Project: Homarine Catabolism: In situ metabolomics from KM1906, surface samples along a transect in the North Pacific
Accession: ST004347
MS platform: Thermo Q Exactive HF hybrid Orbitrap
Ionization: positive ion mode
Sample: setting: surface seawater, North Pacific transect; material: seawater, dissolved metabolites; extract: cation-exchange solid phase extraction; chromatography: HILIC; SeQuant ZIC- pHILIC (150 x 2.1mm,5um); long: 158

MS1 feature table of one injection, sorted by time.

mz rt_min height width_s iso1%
158.097 1.86 4.6e4 17 -
223.154 1.86 4.5e4 10 -
138.055 1.86 3.8e4 11 -
131.163 1.86 3.3e4 123 -
324.217 1.86 3.2e4 28 -
262.202 1.86 3.2e4 10 -
305.174 1.86 2.9e4 5 -
212.128 1.86 2.8e4 11 -
221.074 1.86 2.8e4 9 -
99.081 1.86 2.4e4 11 -
396.917 1.86 2.3e4 5 -
139.076 1.88 8.0e4 15 -
222.092 1.88 7.2e4 10 -
286.118 1.88 6.7e4 26 -
166.123 1.88 6.4e4 15 -
284.175 1.88 4.8e4 11 -
127.076 1.88 4.8e4 20 -
133.084 1.88 3.9e4 9 -
234.186 1.88 3.7e4 5 -
347.181 1.88 3.5e4 8 -
208.133 1.88 3.2e4 27 -
254.175 1.88 2.9e4 7 -
327.202 1.88 2.8e4 6 -
302.185 1.89 5.6e4 11 -
186.149 1.89 5.6e4 24 -
324.167 1.89 3.7e4 7 -
301.178 1.89 3.4e4 6 -
288.290 1.89 3.3e4 123 -
77.039 1.89 3.0e4 62 -
204.160 1.89 2.9e4 8 -
346.175 1.91 6.7e4 13 -
314.181 1.91 3.2e4 7 -
157.122 1.91 3.1e4 12 -
187.144 1.91 2.7e4 16 -
144.081 1.92 8.3e4 11 -
135.097 1.94 7.3e4 6 -
133.086 1.94 5.0e4 5 -
105.045 1.94 3.6e4 5 -
117.111 1.94 2.9e4 36 -
343.215 1.94 2.8e4 12 -
276.182 1.94 2.6e4 6 -
332.186 1.94 2.1e4 8 -
120.081 1.94 2.0e4 10 -
199.054 1.94 1.8e4 5 -
125.096 1.95 7.1e4 18 -
125.060 1.95 7.0e4 6 -
283.176 1.95 6.0e4 8 -
298.157 1.95 5.6e4 12 -
158.060 1.95 5.2e4 8 -
220.097 1.95 4.1e4 8 -
81.071 1.95 3.8e4 19 -
229.155 1.95 3.3e4 11 -
299.162 1.95 3.0e4 12 -
88.051 1.95 2.7e4 14 -
474.894 1.95 2.6e4 4 -
270.155 1.95 2.4e4 5 -
196.134 1.95 1.6e4 6 -
121.102 1.97 7.5e4 31 -
182.060 1.97 6.6e4 10 -
196.155 1.97 6.1e4 5 -
121.029 1.97 5.2e4 8 -
168.066 1.97 3.1e4 5 -
180.081 1.97 2.6e4 8 -
288.113 1.97 2.6e4 20 -
134.060 1.97 2.4e4 9 -
192.160 1.97 2.3e4 7 -
234.918 1.97 2.2e4 10 -
338.057 1.97 2.1e4 9 -
475.298 1.97 2.0e4 8 -
195.138 1.97 1.8e4 9 -
199.144 1.98 3.4e4 20 -
150.085 1.98 2.8e4 15 -
131.086 1.98 2.5e4 13 -
354.994 1.98 1.8e4 7 -
193.002 1.98 1.8e4 5 -
121.086 2.00 6.8e4 7 -
225.110 2.00 4.7e4 7 -
112.051 2.00 2.2e4 11 -
71.050 2.00 2.0e4 12 -
71.069 2.00 1.8e4 6 -
207.092 2.02 6.9e4 11 -
85.065 2.02 5.0e4 9 -
96.056 2.02 4.7e4 14 -
85.052 2.02 4.2e4 11 -
107.061 2.02 4.2e4 7 -
84.081 2.02 4.0e4 25 -
144.928 2.02 3.8e4 19 -
69.046 2.02 3.2e4 14 -
212.033 2.02 2.6e4 8 -
358.234 2.02 2.3e4 9 -
108.045 2.02 2.3e4 15 -
536.166 2.02 2.1e4 17 -
428.276 2.02 2.0e4 8 -
209.129 2.02 1.5e4 6 -
220.155 2.03 5.6e4 7 -
111.045 2.03 4.9e4 7 -
177.103 2.05 1.9e4 8 -
453.344 2.06 7.2e4 10 -
343.296 2.06 5.6e4 22 -
183.056 2.06 5.3e4 12 -
185.129 2.06 4.4e4 17 -
106.066 2.06 3.4e4 14 -
179.118 2.06 2.3e4 5 -
226.054 2.06 2.2e4 14 -
680.482 2.06 2.2e4 7 -
219.048 2.06 2.0e4 10 -
126.075 2.06 1.9e4 8 -
173.129 2.06 1.9e4 8 -
197.118 2.06 1.9e4 10 -
88.096 2.06 1.9e4 13 -
127.039 2.08 5.9e4 5 -
196.087 2.08 4.8e4 12 -
155.070 2.08 3.4e4 11 -
160.153 2.08 1.9e4 7 -
160.023 2.08 1.7e4 5 -
68.050 2.09 2.6e4 26 -
356.280 2.09 1.8e4 8 -
369.135 2.11 8.3e4 13 -
141.114 2.11 8.2e4 15 -
151.112 2.11 7.6e4 10 -
490.058 2.11 7.4e4 7 -
115.089 2.11 5.6e4 6 -
158.072 2.11 5.2e4 6 -
353.936 2.11 3.6e4 56 -
128.144 2.11 3.4e4 14 -
313.177 2.11 3.2e4 54 -
109.077 2.11 2.9e4 26 -
181.134 2.11 2.7e4 10 -
136.112 2.11 2.4e4 16 -
225.123 2.11 2.4e4 9 -
192.096 2.11 2.0e4 5 -
344.207 2.12 7.3e4 7 -
289.122 2.12 7.2e4 5 -
182.139 2.12 5.2e4 5 -
145.076 2.12 5.2e4 14 -
238.087 2.12 5.1e4 20 -
183.113 2.12 4.7e4 17 -
105.045 2.12 4.1e4 13 -
72.045 2.12 3.1e4 5 -
191.111 2.12 3.1e4 7 -
177.112 2.12 2.9e4 5 -
189.114 2.14 6.1e4 18 -
240.181 2.14 5.1e4 5 -
141.102 2.14 3.9e4 11 -
312.229 2.14 3.9e4 19 -
244.155 2.14 3.3e4 13 -
163.039 2.14 3.2e4 4 -
215.139 2.14 2.7e4 9 -
275.233 2.15 6.7e4 6 -
200.165 2.15 5.2e4 14 -
196.076 2.15 4.6e4 18 -
216.095 2.15 4.3e4 103 -
143.118 2.15 4.2e4 7 -
112.113 2.15 2.4e4 6 -
186.186 2.15 2.3e4 48 -
239.984 2.15 2.0e4 5 -
234.186 2.15 1.7e4 4 -
134.090 2.17 5.9e4 6 -
184.097 2.17 4.8e4 15 -
150.027 2.17 3.0e4 28 -
142.004 2.17 2.2e4 6 -
230.175 2.19 7.8e4 7 -
186.055 2.19 7.6e4 14 -
136.100 2.19 6.8e4 8 -
195.113 2.19 6.1e4 10 -
181.026 2.19 5.8e4 4 -
182.154 2.20 6.0e4 8 -
101.108 2.20 3.0e4 12 -
112.087 2.20 2.5e4 16 -
216.123 2.20 2.3e4 19 -
267.961 2.22 7.6e4 4 -
269.959 2.22 6.0e4 4 -
307.118 2.22 5.1e4 4 -
240.066 2.22 3.9e4 16 -
129.103 2.22 3.6e4 53 -
139.087 2.23 8.2e4 12 -
116.017 2.23 7.9e4 4 -
154.086 2.23 7.5e4 27 -
150.085 2.23 7.5e4 5 -
234.170 2.23 6.7e4 4 -
137.071 2.23 6.5e4 7 -
169.097 2.23 6.3e4 5 -
254.046 2.23 6.1e4 6 -
197.129 2.23 5.8e4 7 -
127.087 2.23 5.5e4 15 -
137.096 2.23 5.4e4 8 -
225.135 2.23 5.2e4 9 -
170.060 2.23 5.1e4 4 -
202.050 2.23 4.9e4 7 -
347.181 2.23 4.5e4 5 -
178.087 2.23 4.0e4 6 -
271.997 2.23 3.9e4 4 -
195.088 2.23 3.9e4 18 -
272.233 2.23 3.7e4 4 -
201.112 2.23 3.6e4 4 -
209.129 2.23 3.5e4 11 -
196.097 2.23 3.4e4 11 -
167.082 2.23 3.4e4 12 -
159.113 2.23 3.3e4 8 -
124.112 2.23 3.2e4 8 -
316.165 2.23 3.1e4 22 -
147.081 2.23 3.1e4 21 -
203.082 2.23 2.9e4 9 -
244.264 2.23 2.4e4 17 -
182.118 2.25 8.0e4 7 -
276.066 2.25 8.0e4 5 -
169.086 2.25 7.4e4 6 -
94.029 2.25 6.9e4 4 -
229.119 2.25 6.8e4 6 -
346.175 2.25 6.7e4 8 -
232.155 2.25 6.6e4 4 -
265.061 2.25 6.5e4 4 -
211.108 2.25 5.8e4 9 -
122.060 2.25 5.7e4 7 -
157.086 2.25 5.4e4 3 -
116.071 2.25 5.4e4 15 -
181.097 2.25 4.9e4 6 -
237.066 2.25 4.8e4 8 -
230.970 2.25 4.8e4 8 -
218.139 2.25 4.4e4 7 -
222.113 2.25 4.3e4 16 -
264.181 2.25 4.1e4 8 -
178.050 2.25 4.0e4 5 -
193.134 2.25 4.0e4 26 -
230.045 2.25 3.9e4 14 -
166.050 2.25 3.9e4 21 -
255.076 2.25 3.7e4 10 -
240.078 2.25 3.6e4 9 -
140.071 2.25 3.6e4 15 -
208.097 2.25 3.5e4 6 -
128.050 2.25 3.4e4 6 -
292.061 2.25 3.3e4 9 -
245.150 2.25 3.1e4 7 -
249.066 2.25 2.9e4 6 -
136.040 2.25 2.7e4 17 -
240.123 2.25 2.4e4 6 -
248.164 2.26 8.0e4 5 -
199.050 2.26 7.2e4 34 -
202.144 2.26 6.4e4 7 -
256.166 2.26 6.3e4 6 -
315.158 2.26 5.6e4 4 -
187.087 2.26 5.5e4 7 -
164.071 2.26 5.3e4 5 -
267.077 2.26 5.2e4 6 -
204.123 2.26 4.7e4 4 -
191.084 2.26 4.6e4 7 -
329.280 2.26 4.6e4 22 -
83.050 2.26 4.5e4 5 -
158.081 2.26 4.0e4 25 -
213.124 2.26 3.6e4 5 -
228.123 2.26 3.5e4 14 -
221.071 2.26 3.4e4 19 -
157.097 2.26 3.2e4 14 -
210.113 2.26 3.1e4 10 -
115.076 2.26 3.0e4 20 -
203.045 2.26 2.8e4 9 -
101.060 2.26 2.5e4 26 -
113.071 2.26 2.4e4 22 -
125.082 2.26 2.2e4 36 -
230.248 2.28 8.2e4 15 -
315.301 2.28 8.0e4 9 -
280.176 2.28 3.6e4 6 -
138.066 2.28 3.3e4 37 -
157.170 2.28 2.9e4 22 -
276.157 2.28 2.6e4 5 -
139.018 2.30 6.3e4 27 -
243.055 2.30 2.9e4 68 -
193.095 2.30 2.8e4 15 -
112.087 2.31 2.4e4 20 -
198.075 2.33 5.3e4 21 -
278.904 2.33 3.0e4 32 -
156.991 2.33 2.8e4 17 -
78.956 2.33 1.5e4 48 -
97.992 2.34 3.3e4 29 -
88.096 2.34 2.2e4 50 -
230.085 2.34 2.2e4 21 -
90.111 2.34 2.0e4 11 -
124.039 2.34 2.0e4 7 -
60.058 2.34 1.7e4 8 -
123.041 2.36 2.3e4 35 -
105.034 2.36 1.7e4 11 -
134.097 2.36 1.6e4 4 -
111.056 2.39 6.6e4 23 -
112.113 2.39 2.5e4 44 -
240.919 2.39 1.9e4 28 -
234.134 2.39 1.8e4 25 -
144.081 2.39 1.7e4 7 -
230.065 2.39 1.6e4 8 -
144.928 2.40 5.2e4 41 -
212.033 2.40 3.9e4 35 -
168.946 2.40 3.3e4 35 -
256.059 2.40 3.0e4 35 -
401.888 2.40 2.1e4 7 -
110.097 2.40 1.9e4 13 -
158.097 2.40 1.7e4 9 -
208.935 2.40 1.5e4 16 -
184.038 2.42 2.2e4 13 -
227.337 2.42 2.2e4 20 -
190.061 2.42 2.1e4 48 -
422.870 2.42 2.0e4 8 -
261.144 2.42 2.0e4 11 -
205.061 2.42 2.0e4 14 -
148.035 2.42 1.7e4 22 -
165.139 2.42 1.7e4 13 -
95.019 2.42 1.5e4 15 -
105.045 2.43 4.4e4 88 -
88.051 2.43 2.6e4 102 -
273.254 2.43 1.8e4 8 -
271.957 2.45 1.8e4 13 -
399.892 2.45 1.5e4 7 -
235.081 2.47 2.9e4 22 -
384.146 2.47 2.0e4 17 -
164.067 2.47 1.7e4 22 -
170.072 2.48 7.8e4 33 -
141.114 2.48 7.7e4 8 -
360.249 2.48 4.4e4 34 -
198.067 2.48 3.9e4 51 -
536.166 2.48 2.5e4 29 -
148.053 2.48 1.9e4 7 -
178.050 2.48 1.7e4 8 -
117.066 2.48 1.6e4 44 -
183.113 2.50 1.6e4 8 -
353.937 2.51 3.8e4 21 -
234.918 2.51 3.3e4 31 -
244.264 2.51 1.8e4 8 -
382.878 2.53 1.9e4 19 -
86.085 2.53 1.8e4 37 -
322.910 2.53 1.8e4 12 -
416.374 2.53 1.6e4 6 -
193.102 2.53 1.5e4 14 -
135.056 2.54 3.5e4 19 -
218.937 2.54 2.1e4 26 -
173.129 2.54 1.8e4 34 -
166.975 2.56 2.0e4 29 -
184.061 2.56 1.8e4 10 -
184.097 2.56 1.5e4 11 -
141.114 2.58 8.1e4 10 -
192.096 2.58 4.0e4 45 -
162.033 2.59 6.4e4 12 -
358.235 2.59 2.1e4 129 -
84.045 2.59 2.1e4 28 -
65.027 2.59 2.0e4 13 -
251.985 2.59 1.8e4 5 -
163.039 2.61 7.6e4 11 -
160.023 2.61 2.2e4 30 -
338.057 2.61 1.8e4 32 -
183.113 2.61 1.7e4 4 -
141.091 2.61 1.6e4 26 -
227.201 2.61 1.6e4 11 -
261.144 2.61 1.5e4 8 -
315.191 2.62 4.6e4 38 -
113.080 2.62 1.8e4 46 -
168.158 2.62 1.6e4 19 -
99.100 2.62 1.5e4 19 -
99.092 2.64 4.9e4 79 -
437.346 2.64 1.6e4 7 -
139.059 2.65 2.7e4 40 -
151.087 2.65 1.7e4 14 -
288.113 2.67 3.0e4 49 -
144.081 2.67 1.8e4 21 -
117.139 2.67 1.8e4 16 -
71.050 2.67 1.7e4 18 -
123.056 2.68 5.6e4 23 -
84.056 2.68 5.3e4 16 -
124.097 2.68 2.8e4 15 -
124.040 2.68 2.5e4 24 -
91.051 2.68 2.5e4 38 -
97.042 2.68 1.6e4 12 -
174.067 2.70 2.6e4 18 -
117.103 2.71 2.2e4 34 -
136.102 2.71 1.7e4 12 -
104.037 2.71 1.7e4 16 -
175.050 2.71 1.6e4 9 -
428.276 2.73 1.9e4 49 -
154.123 2.74 1.5e4 10 -
100.040 2.74 1.5e4 6 -
104.108 2.76 1.8e4 31 -
211.200 2.76 1.8e4 7 -
159.065 2.78 2.5e4 21 -
155.045 2.79 2.4e4 27 -
275.278 2.81 1.6e4 12 -
330.264 2.81 1.5e4 11 -
208.935 2.81 1.5e4 6 -
69.045 2.82 6.5e4 18 -
137.035 2.82 2.1e4 18 -
709.516 2.82 1.9e4 82 -
438.380 2.82 1.9e4 41 -
273.254 2.82 1.7e4 59 -
240.171 2.82 1.5e4 13 -
382.131 2.84 1.9e4 9 -
109.065 2.84 1.9e4 30 -
60.058 2.84 1.7e4 19 -
319.055 2.84 1.7e4 32 -
136.103 2.84 1.5e4 13 -
203.139 2.85 1.7e4 13 -
183.030 2.85 1.5e4 9 -
81.071 2.85 1.5e4 5 -
183.169 2.90 3.5e4 38 -
170.154 2.90 1.7e4 10 -
270.038 2.90 1.7e4 9 -
